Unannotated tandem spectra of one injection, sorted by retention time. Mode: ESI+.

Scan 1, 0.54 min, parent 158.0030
78.9973 ... 19; 97.0077 ... 46; 106.9920 ... 91; 125.0025 ... 100

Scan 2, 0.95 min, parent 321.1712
83.0494 ... 45; 107.9495 ... 45; 111.0809 ... 44; 140.0703 ... 56; 152.0707 ... 58; 168.0662 ... 75; 196.1544 ... 64; 261.1439 ... 100; 303.1594 ... 53; 307.6660 ... 51; 317.2177 ... 49

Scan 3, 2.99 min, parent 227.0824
100.1121 ... 100; 209.1649 ... 33

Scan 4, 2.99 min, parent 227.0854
83.0857 ... 4; 100.1120 ... 100; 209.1648 ... 32

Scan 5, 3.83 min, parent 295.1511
88.0217 ... 10; 162.0407 ... 100

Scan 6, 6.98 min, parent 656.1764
124.9999 ... 69; 151.0156 ... 13; 153.0312 ... 55; 181.0625 ... 100

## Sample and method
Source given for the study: environmental samples
Acquired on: Q Exactive
Material: reef water dissolved organic matter
Setting: coral reef
Title: Moorea2021 Diel PearlJam Recharge
